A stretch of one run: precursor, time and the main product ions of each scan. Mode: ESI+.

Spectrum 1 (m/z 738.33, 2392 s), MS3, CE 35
Peak m/z,Relative %
282.258,4.6
360.389,4.5
429.272,5.2
446.274,5.4
556.667,16.1
573.300,11.0
574.166,5.7
575.264,10.4
579.132,5.0
591.244,5.0
606.409,6.2
609.028,6.5
674.337,5.7
675.226,6.6
702.379,11.0
703.236,38.4
720.333,74.4
721.362,100.0

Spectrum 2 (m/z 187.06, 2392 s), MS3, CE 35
Peak m/z,Relative %
69.849,100.0
141.008,4.3
169.079,10.4

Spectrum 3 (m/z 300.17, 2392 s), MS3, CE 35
Peak m/z,Relative %
154.724,2.1
183.099,12.9
187.138,81.2
211.089,100.0

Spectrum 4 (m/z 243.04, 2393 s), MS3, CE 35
Peak m/z,Relative %
85.964,4.1
197.100,1.7
215.088,100.0
225.013,2.7
226.158,1.2

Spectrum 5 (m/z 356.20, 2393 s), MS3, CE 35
Peak m/z,Relative %
132.088,100.0
202.428,2.2
224.924,11.5
227.129,3.5
243.052,74.4
311.371,4.7
313.455,7.7
326.723,1.9
328.283,11.0
337.996,48.1

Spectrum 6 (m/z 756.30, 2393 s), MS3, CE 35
Peak m/z,Relative %
440.196,5.1
464.279,3.5
480.355,7.7
506.352,2.8
554.273,4.6
574.304,2.9
575.403,7.8
609.205,4.2
624.057,3.8
642.272,2.8
703.330,5.6
710.143,4.0
711.338,6.6
720.100,8.4
721.278,24.5
728.429,2.7
738.314,100.0
739.398,54.3

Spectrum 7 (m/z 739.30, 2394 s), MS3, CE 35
Peak m/z,Relative %
440.311,6.1
447.298,3.6
540.165,4.8
558.101,29.1
574.255,9.5
576.207,20.6
592.210,3.5
607.352,3.9
610.471,3.6
652.326,4.8
675.232,5.3
693.242,5.5
694.114,9.4
703.266,22.6
704.317,16.0
711.366,16.8
721.286,100.0
722.386,27.0

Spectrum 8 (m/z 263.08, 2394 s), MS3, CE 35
Peak m/z,Relative %
166.123,75.4
206.177,7.1
217.108,100.0
245.159,31.1

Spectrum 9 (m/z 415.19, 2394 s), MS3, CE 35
Peak m/z,Relative %
166.473,10.5
215.020,21.0
250.187,15.2
257.424,7.2
280.013,47.5
298.162,100.0
316.341,11.6
324.107,16.9
330.375,7.7
356.467,14.3
369.249,19.4
371.302,11.2
372.359,17.3
387.417,86.3
397.127,58.3

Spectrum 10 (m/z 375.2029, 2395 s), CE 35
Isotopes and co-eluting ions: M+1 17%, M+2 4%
Peak m/z,Relative %
171.068,3.3
188.033,25.3
204.994,100.0
215.152,3.3
243.063,36.3
244.102,8.0
276.171,4.6
356.107,5.5
357.232,5.7

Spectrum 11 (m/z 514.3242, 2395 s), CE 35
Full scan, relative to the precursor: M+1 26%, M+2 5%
Peak m/z,Relative %
187.070,100.0
196.961,1.1
211.071,2.7
300.255,56.4
310.231,12.4
328.099,7.0
364.385,1.8
397.205,2.0
401.283,1.4
407.331,2.4
411.279,1.2
425.307,13.0
478.222,1.2
487.881,1.6
492.263,1.6
496.305,20.2
502.204,2.4
505.107,3.9

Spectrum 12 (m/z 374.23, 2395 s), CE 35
Peak m/z,Relative %
132.016,1.2
215.134,8.8
243.030,100.0
261.120,3.7
356.226,15.9

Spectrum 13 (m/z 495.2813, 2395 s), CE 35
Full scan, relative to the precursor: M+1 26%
Peak m/z,Relative %
173.089,6.4
181.961,2.6
201.047,34.4
219.063,4.7
269.152,33.3
281.050,1.4
295.145,89.9
314.144,100.0
346.196,1.3
386.270,16.5
386.885,4.4
449.402,2.7
459.270,1.5
470.252,1.2
473.827,1.6
477.177,17.1
485.858,2.5
486.681,1.7

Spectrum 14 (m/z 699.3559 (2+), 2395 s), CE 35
Peak m/z,Relative %
541.357,3.8
545.741,5.2
550.735,15.9
559.823,10.1
597.436,4.5
598.593,9.4
607.409,88.7
610.357,3.4
611.416,8.3
619.399,52.4
624.347,49.8
633.359,100.0
639.422,8.0
681.448,8.6
752.500,4.5
1017.545,4.1
1118.748,8.0
1265.648,5.9

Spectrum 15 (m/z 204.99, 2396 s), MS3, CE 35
Peak m/z,Relative %
188.073,100.0

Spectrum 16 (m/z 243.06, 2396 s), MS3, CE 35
Peak m/z,Relative %
86.075,1.8
196.924,3.8
215.157,100.0
225.482,2.8
226.151,1.1

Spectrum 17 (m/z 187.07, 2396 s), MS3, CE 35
Peak m/z,Relative %
69.956,100.0
130.054,1.5
141.169,1.2
169.046,8.3

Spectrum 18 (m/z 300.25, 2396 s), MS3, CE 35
Peak m/z,Relative %
183.088,17.1
187.125,68.1
197.068,1.2
211.050,100.0
237.398,1.3
282.228,7.3

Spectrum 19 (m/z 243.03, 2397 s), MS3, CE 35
Peak m/z,Relative %
85.932,7.0
197.240,2.4
199.063,1.1
215.061,100.0
226.016,1.2

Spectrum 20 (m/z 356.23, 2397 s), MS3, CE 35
Peak m/z,Relative %
109.341,6.0
132.113,49.2
215.034,62.0
225.169,15.2
243.260,58.2
310.338,18.0
328.700,6.7
338.260,100.0
339.342,17.3

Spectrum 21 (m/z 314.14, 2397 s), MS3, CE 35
Peak m/z,Relative %
173.070,5.0
201.026,100.0
269.119,95.9
285.102,1.3
296.082,1.5

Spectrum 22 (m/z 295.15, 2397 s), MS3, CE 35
Peak m/z,Relative %
85.915,9.4
165.018,3.2
182.069,100.0
249.152,13.9
277.089,2.8

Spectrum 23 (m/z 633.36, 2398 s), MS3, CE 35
Peak m/z,Relative %
219.063,4.4
287.147,4.6
356.054,11.1
462.411,4.8
532.416,5.8
541.450,15.7
550.826,20.3
559.885,18.4
567.923,19.8
569.428,16.3
576.854,60.5
583.907,13.7
601.880,5.5
610.391,20.5
611.313,8.0
615.623,33.0
619.407,100.0
624.451,42.8

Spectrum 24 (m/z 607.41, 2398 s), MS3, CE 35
Peak m/z,Relative %
227.248,12.4
280.257,7.1
356.394,10.2
445.851,4.3
455.369,5.7
458.921,6.8
467.825,21.3
482.706,5.9
518.461,23.3
519.561,8.2
523.531,8.0
527.360,32.1
532.366,20.1
541.470,60.4
568.212,8.7
589.688,14.9
598.598,100.0
599.587,5.9

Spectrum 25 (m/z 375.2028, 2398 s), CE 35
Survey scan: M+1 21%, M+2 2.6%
Peak m/z,Relative %
171.001,3.1
188.030,27.3
205.013,100.0
215.182,1.2
243.063,20.7
244.147,5.2
276.179,3.6
356.198,3.4
357.128,4.9

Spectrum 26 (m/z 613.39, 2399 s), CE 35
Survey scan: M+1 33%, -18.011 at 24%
Peak m/z,Relative %
199.140,1.2
217.102,8.7
227.134,5.2
281.247,1.8
284.043,3.7
298.195,21.0
316.191,1.2
352.365,2.2
369.196,31.0
397.166,100.0
401.290,6.0
482.362,2.9
494.269,2.0
499.780,1.4
500.417,1.5
594.680,1.2
595.482,2.7

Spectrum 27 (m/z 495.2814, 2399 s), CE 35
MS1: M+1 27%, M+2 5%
Peak m/z,Relative %
173.050,7.0
182.003,2.6
200.989,34.8
219.167,1.6
241.148,1.2
257.033,1.4
269.111,28.9
295.245,90.1
314.101,100.0
363.916,1.2
386.326,19.5
449.201,2.7
476.235,1.5
477.201,11.4
485.509,2.1
486.354,1.0

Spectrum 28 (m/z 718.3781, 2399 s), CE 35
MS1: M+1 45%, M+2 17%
Peak m/z,Relative %
489.379,1.6
506.309,100.0
699.392,1.8
700.360,2.5
701.411,1.3

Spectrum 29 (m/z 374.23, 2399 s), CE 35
Peak m/z,Relative %
131.973,2.4
215.137,11.8
225.161,1.6
243.090,100.0
260.954,2.2
311.259,1.3
317.152,1.2
328.401,9.1
329.364,1.8
356.148,16.1
358.737,1.2
364.938,2.8

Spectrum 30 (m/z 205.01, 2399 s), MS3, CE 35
Peak m/z,Relative %
188.116,100.0

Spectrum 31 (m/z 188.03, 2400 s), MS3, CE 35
Peak m/z,Relative %
144.083,9.0
145.997,100.0
169.974,2.5

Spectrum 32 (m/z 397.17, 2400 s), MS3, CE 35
Peak m/z,Relative %
213.399,1.0
227.146,3.5
239.002,2.6
284.123,25.3
298.187,24.9
326.198,4.0
352.255,5.1
369.163,100.0

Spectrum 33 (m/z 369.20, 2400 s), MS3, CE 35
Peak m/z,Relative %
143.123,3.0
176.764,1.3
199.202,6.4
227.094,25.5
239.032,3.0
253.138,12.9
256.078,1.4
281.168,56.2
284.065,5.8
298.190,100.0
340.790,1.3
351.573,11.5
352.339,31.4

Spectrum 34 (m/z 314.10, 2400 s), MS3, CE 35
Peak m/z,Relative %
173.196,2.9
201.088,88.6
269.164,100.0
285.798,1.2

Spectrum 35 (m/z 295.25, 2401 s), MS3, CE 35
Peak m/z,Relative %
86.027,11.2
135.904,2.1
165.087,3.2
182.040,100.0
249.086,7.4
267.085,1.2
277.094,5.4

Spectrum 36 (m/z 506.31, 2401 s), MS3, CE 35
Peak m/z,Relative %
166.077,1.7
198.072,2.9
226.048,96.7
227.170,1.6
263.137,1.7
280.179,3.2
281.172,3.7
306.103,2.1
324.240,2.5
341.238,45.1
374.128,3.1
391.312,10.8
392.116,6.2
409.276,19.9
419.161,13.9
471.380,10.0
488.286,25.0
489.281,100.0

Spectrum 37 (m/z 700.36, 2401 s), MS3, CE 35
Peak m/z,Relative %
225.945,7.6
411.046,7.6
421.089,16.5
488.360,51.3
535.393,13.4
539.113,7.3
540.268,9.9
568.236,17.2
569.173,17.5
572.412,7.1
583.558,16.1
593.916,11.7
612.323,10.4
665.459,26.0
672.651,15.6
682.000,21.8
683.317,100.0
688.245,10.0

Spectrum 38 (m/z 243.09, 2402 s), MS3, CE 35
Peak m/z,Relative %
85.959,3.0
197.139,1.8
199.035,1.7
215.148,100.0
224.961,3.1
226.046,6.1

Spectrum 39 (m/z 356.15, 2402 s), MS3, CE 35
Peak m/z,Relative %
132.050,71.2
225.076,24.4
243.195,100.0
309.949,41.3
328.015,9.8
338.106,40.6

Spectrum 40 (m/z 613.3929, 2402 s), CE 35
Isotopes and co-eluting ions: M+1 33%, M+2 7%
Peak m/z,Relative %
199.105,1.9
217.076,7.2
227.101,5.9
239.121,1.0
284.140,4.1
298.112,21.0
316.293,1.3
352.234,3.0
369.205,31.9
397.195,100.0
401.314,2.6
482.338,2.0
494.374,2.3
500.232,1.9
594.768,1.2
595.406,3.2

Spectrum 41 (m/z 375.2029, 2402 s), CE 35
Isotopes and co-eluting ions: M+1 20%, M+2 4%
Peak m/z,Relative %
170.956,3.6
188.017,23.0
205.001,100.0
243.027,19.3
244.120,3.1
276.160,5.0
356.189,2.5
357.210,3.5

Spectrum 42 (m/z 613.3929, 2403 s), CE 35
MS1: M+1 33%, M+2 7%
Peak m/z,Relative %
217.095,7.1
227.053,4.4
284.087,3.8
298.140,16.7
299.264,2.3
316.231,1.2
352.237,2.3
369.200,26.8
370.243,4.3
397.204,100.0
398.233,13.7
401.267,2.2
482.324,1.5
494.317,1.7
500.342,1.3
552.471,3.0
595.339,2.8
596.395,1.3

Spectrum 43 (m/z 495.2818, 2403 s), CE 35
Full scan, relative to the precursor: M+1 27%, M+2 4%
Peak m/z,Relative %
173.141,9.4
182.085,2.3
200.934,33.0
256.962,1.3
269.128,37.6
277.029,1.6
295.187,89.0
314.095,100.0
386.376,9.8
432.374,2.0
449.335,2.0
450.700,1.3
456.847,1.1
459.317,1.1
477.201,14.7
486.370,1.0

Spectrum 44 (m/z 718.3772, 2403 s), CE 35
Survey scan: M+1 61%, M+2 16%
Peak m/z,Relative %
489.341,1.1
506.268,100.0
699.478,1.2
700.456,1.9

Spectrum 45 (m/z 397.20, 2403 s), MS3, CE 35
Peak m/z,Relative %
227.043,4.0
284.109,22.3
298.128,23.7
312.127,2.2
326.093,6.1
352.319,7.3
368.657,7.0
369.271,100.0

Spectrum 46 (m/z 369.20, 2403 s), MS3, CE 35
Peak m/z,Relative %
143.043,4.0
199.157,9.0
211.136,1.2
227.024,24.6
239.061,6.9
253.137,20.6
281.116,57.6
284.112,7.4
298.210,100.0
352.219,40.6

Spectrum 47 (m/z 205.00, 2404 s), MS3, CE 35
Peak m/z,Relative %
188.084,100.0

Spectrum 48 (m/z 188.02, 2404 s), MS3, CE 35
Peak m/z,Relative %
144.086,15.1
145.969,100.0
160.194,1.4
169.958,2.1

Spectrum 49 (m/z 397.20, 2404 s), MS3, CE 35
Peak m/z,Relative %
227.072,2.6
239.075,1.3
284.032,25.2
298.145,19.7
326.115,4.9
352.258,3.3
369.224,100.0

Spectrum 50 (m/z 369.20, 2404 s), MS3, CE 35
Peak m/z,Relative %
143.062,3.2
198.912,3.3
211.192,2.2
227.058,24.0
239.144,5.3
253.137,13.6
281.130,56.4
284.160,3.4
298.125,100.0
351.244,2.2
352.312,36.4

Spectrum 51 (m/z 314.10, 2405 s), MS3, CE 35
Peak m/z,Relative %
173.205,3.5
200.961,89.8
269.140,100.0

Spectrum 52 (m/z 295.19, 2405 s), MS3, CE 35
Peak m/z,Relative %
72.885,1.1
85.958,15.8
182.011,100.0
249.256,5.3
277.106,7.4

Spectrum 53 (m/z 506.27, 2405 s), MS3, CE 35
Peak m/z,Relative %
198.145,5.1
226.044,87.0
235.067,1.4
245.092,1.8
280.061,3.8
281.209,5.5
324.163,8.0
341.251,39.5
359.337,2.6
374.149,4.4
391.211,10.1
392.192,6.4
409.326,17.1
419.218,4.5
443.199,1.6
471.203,8.1
488.296,22.7
489.350,100.0

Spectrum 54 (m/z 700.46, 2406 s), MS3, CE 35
Peak m/z,Relative %
339.266,15.7
340.607,17.3
365.478,24.0
371.354,22.0
456.527,53.2
469.901,18.1
488.377,100.0
535.353,37.6
554.145,33.2
586.936,51.4
638.607,77.6
651.587,27.4
656.102,40.2
664.473,43.6
665.465,30.7
672.261,38.0
677.847,20.1
682.430,31.5

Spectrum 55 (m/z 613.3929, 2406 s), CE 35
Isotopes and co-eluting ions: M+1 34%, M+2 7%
Peak m/z,Relative %
198.990,1.5
217.120,8.4
227.075,7.4
281.237,1.6
284.091,4.3
298.140,22.1
316.201,1.8
352.306,3.1
369.217,31.8
387.350,1.2
397.179,100.0
401.273,1.6
494.405,2.1
595.349,3.4

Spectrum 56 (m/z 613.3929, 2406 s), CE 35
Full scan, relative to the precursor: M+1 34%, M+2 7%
Peak m/z,Relative %
199.142,1.1
217.076,8.0
227.108,5.1
284.064,3.8
298.208,16.4
299.245,2.1
352.195,2.9
369.208,29.1
370.280,5.5
387.254,1.2
397.175,100.0
398.174,16.7
401.416,1.1
482.388,1.0
494.280,2.1
552.424,2.2
595.364,3.1

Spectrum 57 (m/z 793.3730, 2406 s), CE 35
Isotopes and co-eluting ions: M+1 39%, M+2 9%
Peak m/z,Relative %
369.197,10.7
405.238,9.1
497.555,8.4
498.339,30.5
515.263,14.7
516.196,5.3
518.294,4.2
536.215,4.2
617.273,6.9
627.259,5.2
644.463,16.7
645.275,41.0
662.285,47.5
757.174,6.5
758.308,7.7
765.558,6.9
775.358,100.0
776.398,3.5

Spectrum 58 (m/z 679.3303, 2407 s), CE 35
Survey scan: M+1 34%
Peak m/z,Relative %
284.025,6.3
302.231,22.5
415.172,12.7
419.266,5.0
431.125,9.0
433.290,90.9
466.342,100.0
467.387,21.6
502.234,7.9
503.316,6.9
520.288,14.4
530.351,28.9
548.303,80.3
563.438,55.2
564.465,14.5
580.336,9.6
643.290,8.1
661.365,43.5

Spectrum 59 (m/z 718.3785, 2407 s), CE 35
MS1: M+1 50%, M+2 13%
Peak m/z,Relative %
226.060,1.2
489.370,1.4
506.269,100.0
699.451,1.2
700.381,1.7

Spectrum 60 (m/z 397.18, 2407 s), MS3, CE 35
Peak m/z,Relative %
199.077,1.2
227.108,2.8
239.059,1.5
284.061,24.2
298.179,22.5
326.162,4.1
352.262,6.5
369.314,100.0

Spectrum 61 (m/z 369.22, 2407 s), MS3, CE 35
Peak m/z,Relative %
143.056,2.4
199.107,3.3
227.044,23.6
239.202,4.8
253.252,15.5
281.183,47.0
284.110,6.5
298.142,100.0
351.599,5.5
352.338,32.7

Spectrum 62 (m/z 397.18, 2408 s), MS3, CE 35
Peak m/z,Relative %
199.181,1.0
227.003,2.5
239.254,1.9
284.053,24.3
298.135,23.3
312.221,2.1
326.025,3.8
352.305,6.3
369.177,100.0

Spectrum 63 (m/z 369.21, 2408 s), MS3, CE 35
Peak m/z,Relative %
143.025,3.1
170.823,1.0
225.088,1.0
227.149,21.2
239.118,6.4
253.220,18.4
281.206,53.6
283.967,6.1
298.105,100.0
351.093,2.6
352.311,30.6

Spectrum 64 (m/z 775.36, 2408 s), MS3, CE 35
Peak m/z,Relative %
240.211,6.4
368.354,18.9
387.298,2.5
388.311,2.7
405.435,5.6
469.370,2.7
497.233,40.3
517.560,4.4
518.401,13.4
616.371,19.9
626.448,4.6
644.324,100.0
662.424,9.5
709.385,2.7
729.543,5.1
742.118,2.7
757.354,37.5
758.425,11.0

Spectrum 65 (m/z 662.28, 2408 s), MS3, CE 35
Peak m/z,Relative %
239.929,7.8
241.094,6.4
258.048,22.2
276.039,12.5
369.251,14.7
386.535,9.4
387.253,45.9
405.229,18.6
488.318,10.1
497.302,20.3
498.334,13.0
515.696,9.9
516.369,52.1
534.213,8.8
626.373,11.3
627.425,13.0
644.334,100.0
645.377,86.5

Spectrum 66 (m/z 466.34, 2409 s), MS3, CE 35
Peak m/z,Relative %
252.088,1.9
254.101,3.9
323.261,19.3
351.277,100.0
352.234,2.2
369.190,7.3
369.878,1.3

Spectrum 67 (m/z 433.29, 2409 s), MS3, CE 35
Peak m/z,Relative %
144.949,4.3
173.046,4.5
187.041,2.3
238.102,1.7
243.138,8.7
261.181,4.7
266.005,2.5
274.099,7.5
284.159,30.9
302.165,100.0
320.015,1.4
352.126,2.2
369.137,4.6
370.449,1.4
379.110,2.6
387.311,7.8
397.140,14.1
415.245,75.5

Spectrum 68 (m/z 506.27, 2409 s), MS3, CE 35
Peak m/z,Relative %
198.049,4.1
209.138,1.6
226.008,100.0
244.097,3.3
263.327,1.2
281.121,5.3
323.649,1.6
324.260,4.2
341.276,37.3
374.154,3.6
391.325,14.3
392.223,6.0
409.217,21.1
419.369,5.6
460.166,1.6
471.171,12.7
488.381,30.1
489.291,82.5

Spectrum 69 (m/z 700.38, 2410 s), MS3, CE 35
Peak m/z,Relative %
376.324,21.4
420.142,33.1
471.290,48.5
474.347,18.8
475.353,28.6
487.986,20.8
535.349,38.3
569.418,39.4
585.275,18.0
601.295,12.4
603.018,33.2
608.278,30.1
628.821,27.1
643.060,15.6
646.135,23.0
672.444,40.8
682.157,100.0
683.441,74.2

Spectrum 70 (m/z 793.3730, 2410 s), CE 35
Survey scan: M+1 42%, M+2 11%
Peak m/z,Relative %
369.232,14.1
386.206,5.9
405.247,13.3
497.481,15.3
498.338,50.0
515.336,13.8
516.229,6.3
536.341,6.5
617.048,10.9
627.222,9.4
644.524,25.5
645.272,57.7
662.442,66.5
758.437,9.4
765.651,9.6
774.857,33.3
775.468,100.0
776.355,7.9

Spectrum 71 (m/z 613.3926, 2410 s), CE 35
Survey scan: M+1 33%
Peak m/z,Relative %
217.091,7.7
227.070,4.8
284.096,3.4
298.166,17.0
299.255,2.1
316.289,1.4
352.332,3.2
369.222,28.6
370.310,4.0
387.284,1.3
397.200,100.0
398.218,13.9
401.238,1.5
482.279,1.2
494.297,1.6
552.578,9.1
595.359,3.0
596.430,1.5

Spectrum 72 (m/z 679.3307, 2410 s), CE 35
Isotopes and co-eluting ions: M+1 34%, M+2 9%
Peak m/z,Relative %
284.075,4.6
302.165,19.4
415.294,10.8
419.217,4.7
431.130,9.0
433.267,64.2
466.343,100.0
467.361,15.8
502.275,5.8
503.181,5.2
520.273,11.3
530.250,16.9
548.220,64.8
563.339,47.9
564.486,11.4
580.260,9.2
643.385,7.0
661.302,43.5

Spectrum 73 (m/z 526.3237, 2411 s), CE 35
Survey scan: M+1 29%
Peak m/z,Relative %
211.077,8.2
217.057,4.0
298.043,2.8
326.185,26.7
383.277,15.9
393.305,3.1
411.191,100.0
417.475,1.2
442.289,1.4
508.329,21.0

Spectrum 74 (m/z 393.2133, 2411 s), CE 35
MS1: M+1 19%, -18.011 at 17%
Peak m/z,Relative %
183.006,3.0
200.120,2.9
211.111,9.4
228.037,100.0
280.185,6.5
330.211,4.5
358.011,5.4
375.303,22.0
376.270,40.2

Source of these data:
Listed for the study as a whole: food metagenome, blank sample
Instrument: LTQ-FT (Thermo Fisher Scientific)
This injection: food: Natto; organism: food metagenome
Title: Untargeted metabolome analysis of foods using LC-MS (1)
